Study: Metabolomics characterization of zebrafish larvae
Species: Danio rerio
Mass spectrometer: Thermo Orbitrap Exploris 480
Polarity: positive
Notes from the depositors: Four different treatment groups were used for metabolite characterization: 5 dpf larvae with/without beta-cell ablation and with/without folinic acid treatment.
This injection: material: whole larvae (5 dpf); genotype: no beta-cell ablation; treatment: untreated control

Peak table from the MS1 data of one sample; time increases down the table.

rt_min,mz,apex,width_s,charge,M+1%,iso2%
2.90,590.321,7.0e5,4,1,35,-
2.90,184.073,6.1e5,4,-,-,-
2.90,516.309,5.9e5,4,1,25,-
2.90,636.315,5.7e5,3,1,41,-
2.90,461.113,4.3e5,4,-,-,-
2.90,240.232,4.1e5,4,-,-,-
2.90,621.303,4.1e5,4,-,-,-
2.90,603.293,3.9e5,4,-,-,-
2.90,666.434,3.8e5,4,1,43,-
2.90,478.293,3.8e5,4,-,-,-
2.90,454.293,3.5e5,4,-,-,-
2.90,489.096,3.4e5,3,-,-,-
2.90,358.295,3.4e5,4,-,-,-
2.90,256.090,3.4e5,5,-,-,-
2.90,361.274,2.9e5,4,-,-,-
2.90,445.106,2.8e5,4,-,-,-
2.90,366.264,2.3e5,3,-,-,-
2.90,344.280,2.2e5,4,-,-,-
2.90,273.181,2.0e5,4,-,-,-
2.90,508.221,2.0e5,4,-,-,-
2.90,506.325,2.0e5,3,-,-,-
2.90,480.308,1.9e5,3,-,-,-
2.90,584.334,1.9e5,3,-,-,-
2.90,438.298,1.8e5,3,-,-,-
2.90,638.331,1.8e5,3,-,-,-
2.90,562.286,1.7e5,3,-,-,-
2.90,636.388,1.7e5,3,-,-,-
2.90,313.274,1.6e5,5,-,-,-
2.90,392.218,1.6e5,3,-,-,-
2.90,645.304,1.5e5,3,-,-,-
2.90,196.097,1.5e5,4,-,-,-
2.90,508.304,1.5e5,3,-,-,-
2.90,230.140,1.3e5,9,-,-,-
2.90,268.264,1.2e5,3,-,-,-
2.90,350.171,1.2e5,3,-,-,-
2.90,480.345,1.1e5,3,-,-,-
2.90,574.310,1.0e5,3,-,-,-
2.90,304.158,8.5e4,5,-,-,-
2.90,158.081,8.1e4,4,-,-,-
2.91,762.529,7.8e5,18,-,-,-
2.91,417.278,7.0e5,3,1,24,-
2.91,268.118,3.5e5,4,-,-,-
2.91,393.285,2.8e5,3,-,-,-
2.91,630.422,2.7e5,3,-,-,-
2.91,376.259,2.3e5,4,-,-,-
2.91,592.356,2.1e5,3,-,-,-
2.91,448.035,2.1e5,4,-,-,-
2.91,304.300,2.0e5,3,-,-,-
2.91,862.561,1.9e5,10,-,-,-
2.91,578.523,1.9e5,29,-,-,-
2.91,419.151,1.7e5,2,-,-,-
2.91,653.549,1.6e5,27,-,-,-
2.91,812.544,1.6e5,20,-,-,-
2.91,310.130,1.4e5,11,-,-,-
2.91,339.289,1.4e5,5,-,-,-
2.91,629.546,1.3e5,31,-,-,-
2.91,208.097,1.3e5,51,-,-,-
2.91,764.536,9.6e4,10,-,-,-
2.92,393.152,1.6e5,3,-,-,-
2.92,445.289,1.5e5,5,2,36,-
2.92,324.130,1.3e5,7,-,-,-
2.92,621.394,1.0e5,7,-,-,-
2.92,320.106,8.4e4,6,-,-,-
2.93,511.328,1.2e5,3,-,-,-
2.93,489.315,1.1e5,5,-,-,-
2.93,277.158,1.0e5,3,-,-,-
2.93,533.342,1.0e5,3,-,-,-
2.93,356.352,8.7e4,3,-,-,-
2.94,763.532,3.2e5,20,-,-,-
2.94,432.134,2.1e5,3,-,-,-
2.94,232.118,1.9e5,10,-,-,-
2.94,245.186,1.7e5,3,-,-,-
2.94,379.249,1.5e5,6,-,-,-
2.94,401.262,1.5e5,5,-,-,-
2.94,423.275,1.4e5,5,2,46,-
2.94,889.573,8.8e4,25,-,-,-
2.94,350.121,8.1e4,5,-,-,-
2.95,887.564,5.9e5,23,-,-,-
2.95,317.305,4.8e5,10,1,21,-
2.95,330.337,2.2e5,5,1,25,-
2.95,165.051,1.8e5,14,-,-,-
2.95,696.438,1.4e5,5,1,50,-
2.95,238.094,1.3e5,16,-,-,-
2.95,202.144,1.1e5,18,-,-,-
2.95,740.464,8.8e4,5,-,-,-
2.95,862.632,8.6e4,35,-,-,-
2.96,746.533,7.8e5,18,1,47,-
2.96,310.311,5.6e5,9,1,27,-
2.96,564.359,4.3e5,9,1,33,-
2.96,608.386,3.4e5,8,1,32,-
2.96,850.560,2.8e5,18,-,-,-
2.96,334.332,2.2e5,15,-,-,-
2.96,652.413,2.1e5,7,1,37,-
2.96,226.129,2.1e5,20,-,-,-
2.96,197.092,2.0e5,12,-,-,-
2.96,302.086,1.5e5,17,-,-,-
2.96,72.081,1.0e5,38,-,-,-
2.96,399.247,9.5e4,5,-,-,-
2.96,383.331,8.2e4,7,-,-,-
2.98,184.133,1.5e5,17,-,-,-
2.99,692.407,8.0e4,7,-,-,-
3.00,476.307,6.9e5,14,1,25,5
3.00,316.212,3.6e5,5,1,18,-
3.00,788.549,3.1e5,18,-,-,-
3.00,603.535,2.7e5,20,-,-,-
3.00,851.563,1.6e5,20,-,-,-
3.00,336.326,1.5e5,15,1,24,-
3.00,855.579,1.0e5,19,-,-,-
3.00,648.380,9.4e4,8,-,-,-
3.02,191.091,2.2e5,18,-,-,-
3.02,263.142,1.4e5,3,-,-,-
3.02,334.059,1.2e5,18,-,-,-
3.02,116.071,8.7e4,44,-,-,-
3.03,789.552,1.5e5,20,-,-,-
3.03,321.156,1.0e5,5,-,-,-
3.03,604.539,1.0e5,18,-,-,-
3.03,560.329,9.3e4,15,-,-,-
3.03,89.107,7.9e4,20,-,-,-
3.04,276.146,4.5e5,21,-,-,-
3.04,816.538,2.0e5,21,1,51,-
3.04,790.520,1.6e5,17,1,54,-
3.04,277.138,1.5e5,23,-,-,-
3.06,97.040,1.8e5,24,-,-,-
3.08,274.274,2.4e5,8,1,19,-
3.08,299.101,1.1e5,28,-,-,-
3.08,296.215,8.1e4,7,-,-,-
3.09,880.591,3.0e5,18,1,54,-
3.09,704.487,1.7e5,18,1,42,-
3.09,568.478,1.5e5,19,1,41,-
3.09,371.228,1.4e5,18,-,-,-
3.09,863.566,1.2e5,25,-,-,-
3.09,612.505,1.1e5,21,1,37,-
3.09,692.523,8.9e4,18,-,-,-
3.10,480.426,3.6e5,18,-,-,-
3.10,419.373,3.1e5,16,-,-,-
3.10,172.097,9.1e4,19,-,-,-
3.11,436.400,7.2e5,18,1,26,5
3.11,327.201,3.2e5,37,-,-,-
3.11,678.471,2.6e5,23,1,45,-
3.11,349.183,1.1e5,26,-,-,-
3.11,620.429,1.0e5,20,1,38,-
3.11,393.210,9.0e4,4,-,-,-
3.11,322.097,8.7e4,9,-,-,-
3.11,387.112,7.9e4,10,-,-,-
3.12,524.452,2.2e5,20,1,37,-
3.12,748.476,1.2e5,17,1,49,-
3.15,870.564,1.6e5,18,1,64,-
3.15,776.545,1.1e5,20,1,55,-
3.15,481.429,1.0e5,18,-,-,-
3.15,420.377,8.9e4,16,-,-,-
3.15,546.488,8.6e4,24,-,-,-
3.16,732.481,2.0e5,16,-,-,-
3.16,628.195,1.5e5,16,-,-,-
3.17,346.234,1.3e5,10,-,-,-
3.17,680.482,8.9e4,42,1,50,-
3.18,376.350,4.9e5,18,1,15,-
3.19,85.076,7.6e5,3,-,-,-
3.19,124.087,3.0e5,3,-,-,-
3.19,420.405,2.1e5,15,-,-,-
3.19,132.102,1.4e5,46,-,-,-
3.19,297.124,9.2e4,20,-,-,-
3.23,190.064,3.9e5,27,-,-,-
3.23,397.329,2.0e5,15,-,-,-
3.23,284.207,1.4e5,21,-,-,-
3.23,469.400,1.1e5,24,-,-,-
3.25,733.484,9.4e4,13,-,-,-
3.26,240.152,2.7e5,29,-,-,-
3.26,284.179,9.6e4,33,-,-,-
3.27,247.094,1.2e5,44,-,-,-
3.28,240.181,4.7e5,21,-,-,-
3.28,87.625,1.4e5,9,-,-,-
3.28,873.585,1.3e5,16,1,40,-
3.28,233.079,1.2e5,19,-,-,-
3.28,195.111,7.9e4,23,-,-,-
3.29,283.175,6.4e5,35,-,-,-
3.29,454.389,4.3e5,15,1,30,-
3.29,261.131,2.1e5,29,-,-,-
3.29,305.157,1.3e5,25,-,-,-
3.29,446.375,9.7e4,16,1,33,-
3.33,226.165,3.3e5,16,-,-,-
3.33,270.191,1.1e5,18,-,-,-
3.34,443.384,2.6e5,21,1,27,-
3.34,872.580,2.1e5,16,-,-,-
3.34,197.127,1.2e5,25,-,-,-
3.34,129.066,9.7e4,18,-,-,-
3.35,864.575,7.3e5,25,1,59,-
3.35,414.358,3.0e5,23,-,-,-
3.35,840.570,2.7e5,37,1,48,-
3.35,177.112,1.6e5,25,-,-,-
3.35,830.557,1.4e5,17,-,-,-
3.35,762.491,1.1e5,12,-,-,-
3.35,539.471,8.1e4,14,-,-,-
3.36,89.071,1.2e5,20,-,-,-
3.37,794.595,2.1e5,18,-,-,-
3.37,582.494,1.5e5,18,1,35,-
3.37,626.521,1.2e5,18,-,-,-
3.39,898.596,5.2e5,12,1,58,-
3.39,538.468,2.4e5,16,-,-,-
3.39,866.578,1.5e5,21,1,35,-
3.40,87.625,1.7e5,12,-,-,-
3.40,471.416,1.5e5,9,-,-,-
3.40,458.807,9.7e4,10,2,60,-
3.40,364.100,9.5e4,18,-,-,-
3.41,494.442,3.6e5,19,1,32,-
3.41,605.551,2.5e5,22,1,48,-
3.41,856.547,1.9e5,11,1,50,-
3.41,227.175,1.4e5,30,-,-,-
3.41,196.154,1.4e5,16,-,-,-
3.41,442.389,1.3e5,12,-,-,-
3.41,788.667,9.5e4,7,-,-,-
3.42,133.086,1.8e5,21,-,-,-
3.42,213.153,1.1e5,23,-,-,-
3.43,85.076,6.9e5,3,-,-,-
3.43,621.311,2.6e5,17,1,41,-
3.43,776.507,2.1e5,13,1,49,-
3.43,746.498,1.5e5,11,1,37,-
3.43,882.608,1.4e5,22,1,43,-
3.43,706.507,1.2e5,36,-,-,-
3.43,795.597,1.1e5,16,-,-,-
3.43,203.139,1.0e5,19,-,-,-
3.44,108.056,5.5e5,43,-,-,-
3.44,800.522,2.3e5,16,-,-,-
3.44,664.456,1.8e5,20,1,42,-
3.45,455.371,1.1e5,21,-,-,-
3.45,130.086,8.8e4,19,-,-,-
3.45,318.181,8.5e4,22,-,-,-
3.48,638.337,3.6e5,17,1,38,-
3.48,666.470,9.1e4,12,-,-,-
3.48,185.038,8.8e4,17,-,-,-
3.49,791.563,5.3e5,22,1,30,-
3.49,89.060,4.5e5,19,-,-,-
3.49,216.087,4.4e5,21,-,-,-
3.49,434.392,2.0e5,18,-,-,-
3.49,391.284,1.9e5,5,-,-,-
3.49,746.570,1.5e5,42,-,-,-
3.49,596.371,1.2e5,14,1,43,-
3.49,801.526,1.2e5,18,-,-,-
3.49,482.420,9.2e4,12,-,-,-
3.49,143.081,8.8e4,18,-,-,-
3.50,173.078,6.6e5,18,-,-,-
3.50,464.386,2.7e5,12,-,-,-
3.54,433.389,6.4e5,19,-,-,-
3.54,598.387,1.2e5,13,-,-,-
3.54,91.838,1.1e5,7,-,-,-
3.54,465.390,8.9e4,11,-,-,-
3.56,480.345,6.5e5,10,1,28,-
3.56,590.322,1.8e5,15,-,-,-
3.56,148.039,1.7e5,43,-,-,-
3.56,87.625,1.3e5,3,-,-,-
3.56,194.057,1.2e5,20,-,-,-
3.56,663.454,9.6e4,27,-,-,-
3.56,182.139,9.3e4,4,-,-,-
3.56,345.336,9.2e4,16,-,-,-
3.56,734.538,8.9e4,28,-,-,-
3.56,568.281,8.0e4,12,-,-,-
3.57,244.081,2.9e5,12,-,-,-
3.57,545.343,1.8e5,19,-,-,-
3.57,297.081,1.1e5,37,-,-,-
3.57,450.303,1.1e5,7,-,-,-
3.57,149.023,8.4e4,16,-,-,-
3.58,118.086,5.3e5,49,-,-,-
3.58,112.051,1.1e5,52,-,-,-
3.59,346.331,1.7e5,33,-,-,-
3.59,87.625,1.3e5,18,-,-,-
3.60,190.097,5.7e5,24,1,10,-
3.60,544.339,5.5e5,20,-,-,-
3.60,184.073,2.6e5,16,-,-,-
3.60,572.371,2.5e5,16,1,29,-
3.60,321.315,1.7e5,7,-,-,-
3.60,590.382,1.7e5,11,-,-,-
3.60,183.149,1.7e5,22,-,-,-
3.60,389.363,1.3e5,8,-,-,-
3.60,91.838,1.3e5,6,-,-,-
3.60,94.729,1.2e5,12,-,-,-
3.60,343.296,1.2e5,15,-,-,-
3.60,247.166,1.1e5,47,-,-,-
3.60,222.112,1.0e5,5,-,-,-
3.60,312.326,1.0e5,8,-,-,-
3.60,850.595,9.5e4,13,-,-,-
3.60,369.384,8.5e4,8,-,-,-
3.61,785.495,1.8e5,17,-,-,-
3.61,449.802,1.8e5,10,1,29,-
3.61,406.389,1.5e5,37,-,-,-
3.61,252.109,1.2e5,53,-,-,-
3.62,825.584,9.5e4,18,-,-,-
3.63,79.021,5.5e5,18,-,-,-
3.63,464.314,1.7e5,12,1,27,-
3.63,383.400,1.3e5,7,-,-,-
3.63,434.807,8.8e4,11,-,-,-
3.67,784.491,3.4e5,18,-,-,-
3.67,824.579,1.6e5,17,-,-,-
3.67,421.799,9.9e4,10,-,-,-
3.67,596.510,9.7e4,28,-,-,-
3.68,548.371,6.0e5,12,1,31,-
3.68,188.103,2.0e5,18,-,-,-
3.68,452.314,1.8e5,10,-,-,-
3.68,798.565,1.6e5,12,-,-,-
3.68,534.356,1.1e5,9,-,-,-
3.68,788.667,9.5e4,22,-,-,-
3.69,536.371,3.7e5,11,1,37,-
3.69,546.356,3.4e5,16,1,31,-
3.69,221.091,1.8e5,7,-,-,-
3.70,466.330,5.6e5,10,1,27,-
3.70,408.791,1.1e5,11,-,-,-
3.70,556.340,8.3e4,12,-,-,-
3.71,528.309,1.9e5,19,-,-,-
3.73,412.793,7.9e4,12,-,-,-
3.74,527.380,1.6e5,10,-,-,-
3.74,94.840,1.5e5,8,-,-,-
3.75,478.329,7.9e4,15,-,-,-
3.76,221.086,1.2e5,31,-,-,-
3.77,82.053,5.0e5,16,-,-,-
3.77,484.436,2.2e5,16,-,-,-
3.77,552.483,1.1e5,24,1,50,-
3.77,399.786,1.0e5,12,2,39,-
3.77,492.418,1.0e5,10,-,-,-
3.77,741.527,8.6e4,10,-,-,-
3.77,874.074,8.6e4,12,-,-,-
3.77,799.568,8.1e4,18,-,-,-
3.78,802.538,7.2e5,29,1,52,-
3.78,518.323,5.7e5,15,1,31,-
3.78,719.058,3.6e5,16,-,-,-
3.78,494.360,2.3e5,12,-,-,-
3.78,756.518,1.5e5,10,1,40,-
3.78,721.055,1.2e5,12,-,-,-
3.78,876.553,8.8e4,22,-,-,-
3.80,508.376,2.9e5,8,1,33,-
3.80,124.087,1.9e5,14,-,-,-
3.82,548.334,2.1e5,10,1,31,-
3.82,740.523,1.8e5,12,-,-,-
3.82,340.047,1.5e5,16,-,-,-
3.84,553.406,4.7e5,10,1,27,-
3.84,508.457,3.5e5,29,1,41,22
3.84,707.076,2.2e5,16,-,-,-
3.84,496.278,1.9e5,10,-,-,-
3.84,179.041,1.7e5,14,-,-,-
3.84,485.439,9.3e4,10,-,-,-
3.85,506.325,2.5e5,10,1,29,-
3.85,500.277,2.1e5,22,-,-,-
3.85,708.496,1.5e5,7,-,-,-
3.85,574.317,1.3e5,10,-,-,-
3.85,552.061,9.5e4,10,1,53,45
3.85,388.227,9.0e4,8,-,-,-
3.85,285.047,8.8e4,15,-,-,-
3.85,379.770,8.2e4,10,-,-,-
3.86,177.044,1.8e5,14,-,-,-
3.86,336.053,8.5e4,16,-,-,-
3.86,873.074,8.3e4,13,-,-,-
3.88,338.050,1.5e5,15,-,-,-
3.88,716.063,1.3e5,16,-,-,-
3.88,502.292,9.3e4,24,-,-,-
3.88,511.395,9.2e4,7,-,-,-
3.90,509.344,3.7e5,10,-,-,-
3.92,510.391,2.0e5,10,-,-,-
3.92,496.292,1.7e5,3,-,-,-
3.92,566.418,8.8e4,8,-,-,-
3.93,606.450,8.0e5,7,1,36,7
3.93,345.087,5.9e5,7,1,20,-
3.93,224.092,5.9e5,26,1,15,-
3.93,478.293,3.4e5,12,1,30,-
3.93,504.306,3.1e5,7,1,30,-
3.93,341.305,2.0e5,7,1,22,-
3.93,230.248,1.7e5,19,-,-,-
3.93,464.313,1.7e5,8,1,41,-
3.93,222.084,1.4e5,4,-,-,-
3.93,212.092,1.4e5,10,-,-,-
3.93,435.815,1.0e5,8,-,-,-
3.93,413.801,8.1e4,5,-,-,-
3.94,422.807,1.3e5,4,-,-,-
3.94,334.059,1.2e5,7,-,-,-
3.94,236.092,8.3e4,5,-,-,-
3.95,118.086,4.6e5,22,-,-,-
3.95,85.076,1.3e5,5,-,-,-
3.95,216.123,1.3e5,18,-,-,-
3.95,182.081,1.3e5,38,-,-,-
3.95,178.086,1.0e5,5,-,-,-
3.96,139.050,7.9e5,10,1,7,-
3.96,170.118,5.5e5,20,-,-,-
3.96,580.434,3.6e5,7,1,32,-
3.96,188.128,3.6e5,16,1,12,-
3.96,221.092,1.6e5,12,-,-,-
3.96,496.358,1.4e5,4,-,-,-
3.96,262.201,1.3e5,12,-,-,-
3.96,538.424,1.2e5,8,1,49,-
3.96,214.082,8.7e4,16,-,-,-
3.96,186.058,8.7e4,12,-,-,-
3.96,288.253,7.9e4,9,-,-,-
3.97,165.064,4.4e5,14,-,-,-
3.97,94.841,4.4e5,22,-,-,-
3.97,223.096,4.1e5,33,-,-,-
3.97,463.129,1.8e5,10,1,26,-
3.97,94.727,1.8e5,23,-,-,-
3.97,313.274,1.4e5,9,-,-,-
3.97,476.275,1.3e5,10,-,-,-
3.97,121.040,1.3e5,11,-,-,-
3.97,94.952,9.1e4,13,-,-,-
3.97,436.282,8.4e4,7,-,-,-
3.99,267.157,2.2e5,11,-,-,-
3.99,97.620,1.8e5,6,-,-,-
3.99,90.057,9.5e4,25,-,-,-
